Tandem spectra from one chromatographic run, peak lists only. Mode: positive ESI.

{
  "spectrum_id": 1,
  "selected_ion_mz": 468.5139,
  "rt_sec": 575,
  "moz": [156.1374,230.2406,240.2656,245.2730,254.2818,259.2839,268.2993,272.3011,284.2949,296.3213,316.3058,450.4971,451.4936,468.5125],
  "rel_int": [13,18,26,19,13,13,16,13,12,13,13,23,13,100]
}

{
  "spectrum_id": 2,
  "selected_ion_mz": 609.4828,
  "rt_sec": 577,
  "moz": [121.0647,147.1145,174.1272,202.1237,204.1384,205.1359,248.1246,250.1400,251.1487,276.1226,277.1236,282.3106,294.1331,295.1311],
  "rel_int": [15,14,13,23,66,11,8,9,11,100,13,10,9,8]
}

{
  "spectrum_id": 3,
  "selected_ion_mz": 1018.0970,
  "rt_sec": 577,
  "moz": [184.0727,454.4816,480.5118,481.5176,482.5320,483.5320,484.5298,494.5674,495.5634,510.5602,536.5817,537.5776,538.5944,539.5917],
  "rel_int": [11,8,35,11,100,36,11,26,23,8,14,15,27,10]
}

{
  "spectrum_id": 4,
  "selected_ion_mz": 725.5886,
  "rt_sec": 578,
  "moz": [146.9886,184.0809,279.0973,297.1087,298.1204,336.1758,337.2979,519.3816,542.5140,607.5898,666.5108,667.5095,722.6965,725.5891],
  "rel_int": [19,42,100,94,22,20,20,33,38,20,62,48,35,59]
}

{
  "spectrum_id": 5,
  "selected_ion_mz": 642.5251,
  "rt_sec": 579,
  "moz": [161.0665,163.0827,181.0556,181.0910,191.0782,207.0707,209.0901,253.0815,254.0828,264.2830,271.0915,313.2798,323.2812,347.2939],
  "rel_int": [10,12,54,9,11,15,26,100,17,11,12,7,8,7]
}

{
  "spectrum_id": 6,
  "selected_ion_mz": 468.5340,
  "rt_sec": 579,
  "moz": [110.1058,125.1129,202.1085,212.2481,226.2580,240.2773,254.3027,258.2856,268.3083,360.2321,378.3936,450.5202,466.5540,468.5378],
  "rel_int": [13,11,11,11,14,21,18,11,14,12,11,14,21,100]
}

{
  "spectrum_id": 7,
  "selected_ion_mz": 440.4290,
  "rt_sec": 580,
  "moz": [108.0938,109.1059,111.1218,132.1083,133.1172,135.1246,174.1549,200.0646,226.2684,240.2823,273.2989,326.1467,381.3923,422.5002],
  "rel_int": [14,23,11,100,14,11,19,11,12,11,10,11,15,12]
}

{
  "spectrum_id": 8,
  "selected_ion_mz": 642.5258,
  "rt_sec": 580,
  "moz": [163.0817,181.0578,181.0903,191.0750,207.0717,209.0890,225.0858,235.0727,253.0799,253.1454,254.0890,264.2791,271.0950,296.2077],
  "rel_int": [21,41,11,12,20,28,12,15,100,8,11,9,23,12]
}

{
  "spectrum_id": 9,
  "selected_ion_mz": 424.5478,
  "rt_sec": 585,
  "moz": [97.1155,109.1185,140.1638,142.0720,198.2499,211.1782,222.0735,226.2794,249.9100,254.3204,258.3149,260.1704,267.1816,342.2778],
  "rel_int": [88,79,100,84,80,79,83,82,91,93,84,82,84,84]
}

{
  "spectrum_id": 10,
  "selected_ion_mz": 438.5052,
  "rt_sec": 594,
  "moz": [123.0798,127.1508,137.1113,145.0845,175.0735,184.1708,207.1390,214.0913,305.3012,396.4301,422.4699,436.3970,436.4890,438.5053],
  "rel_int": [9,9,10,9,9,10,11,8,8,8,14,9,12,100]
}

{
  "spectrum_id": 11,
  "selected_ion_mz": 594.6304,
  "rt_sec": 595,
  "moz": [117.0577,247.2396,252.2673,254.2969,264.2700,265.2742,282.2801,285.2498,286.3102,292.3040,405.3452,482.5331,576.5743,592.5698],
  "rel_int": [7,11,9,8,100,19,34,7,7,16,6,8,9,8]
}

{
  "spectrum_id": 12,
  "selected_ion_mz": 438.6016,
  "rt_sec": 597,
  "moz": [97.1214,135.1507,167.0821,169.1391,177.1962,191.2163,207.2186,211.1376,239.2541,251.2869,391.7017,391.9220,409.3824,436.8013],
  "rel_int": [64,80,81,65,66,66,71,71,72,66,100,83,64,71]
}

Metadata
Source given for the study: Pseudomonas aeruginosa group
Instrument: maXis
Material: sputum culture in artificial CF medium
Setting: pH 7.5
Dataset: WinCF pH Experiments
Repository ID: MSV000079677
